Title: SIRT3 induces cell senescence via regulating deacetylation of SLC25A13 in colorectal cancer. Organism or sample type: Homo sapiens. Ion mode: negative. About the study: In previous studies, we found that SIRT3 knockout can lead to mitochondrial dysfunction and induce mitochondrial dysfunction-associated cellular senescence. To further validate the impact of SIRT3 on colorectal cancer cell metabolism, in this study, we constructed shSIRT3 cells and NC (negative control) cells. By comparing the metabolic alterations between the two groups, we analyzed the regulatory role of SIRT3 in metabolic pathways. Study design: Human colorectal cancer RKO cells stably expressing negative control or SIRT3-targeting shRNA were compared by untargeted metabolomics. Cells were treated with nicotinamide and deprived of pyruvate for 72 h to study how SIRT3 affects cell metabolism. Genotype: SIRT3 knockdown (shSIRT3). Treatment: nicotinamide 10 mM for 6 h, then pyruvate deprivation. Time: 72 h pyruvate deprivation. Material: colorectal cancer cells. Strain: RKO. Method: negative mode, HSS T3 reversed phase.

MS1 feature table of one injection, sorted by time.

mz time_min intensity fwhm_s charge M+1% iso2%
279.8598 13.65 1.8e5 9 - - -
195.9044 13.67 1.7e6 12 - - -
213.9151 13.67 5.2e5 12 - - -
221.9014 13.67 3.0e5 18 - - -
239.9023 13.68 1.5e6 12 - - -
297.8258 13.68 4.5e5 13 - - -
324.8447 13.70 7.9e5 14 - - -
369.8413 13.70 1.8e5 14 - - -
217.8640 13.72 1.7e6 9 - - -
225.8959 13.72 1.6e6 20 - - -
144.9215 13.72 9.5e5 4 - - -
197.9007 13.72 9.0e5 11 - - -
240.9007 13.72 6.1e5 14 - - -
187.8718 13.72 5.5e5 8 - - -
247.8911 13.72 3.1e5 11 - - -
341.8344 13.72 2.5e5 9 - - -
219.8611 13.72 2.3e5 7 - - -
93.0075 13.72 1.8e5 7 - - -
259.8764 13.73 2.1e6 5 - - -
252.9150 13.73 2.0e6 8 - - -
242.8861 13.73 1.5e6 6 - - -
224.9198 13.73 1.4e6 7 - - -
232.8573 13.73 1.4e6 7 - - -
269.9053 13.73 1.0e6 5 - - -
241.9102 13.73 9.0e5 5 - - -
234.8544 13.73 8.9e5 7 - - -
214.8909 13.73 6.9e5 5 - - -
226.8225 13.73 6.2e5 6 - - -
231.8813 13.73 6.0e5 5 - - -
171.0182 13.73 4.2e5 49 - - -
244.8832 13.73 4.2e5 6 - - -
204.8622 13.73 3.1e5 6 - - -
326.8450 13.73 1.9e5 16 - - -
206.8594 13.73 1.9e5 5 - - -
134.8927 13.75 2.0e6 4 - - -
222.8284 13.75 1.8e6 6 - - -
224.8255 13.75 1.5e6 6 - - -
251.8446 13.75 1.5e6 5 - - -
307.8426 13.75 9.8e5 5 - - -
261.8735 13.75 6.1e5 5 - - -
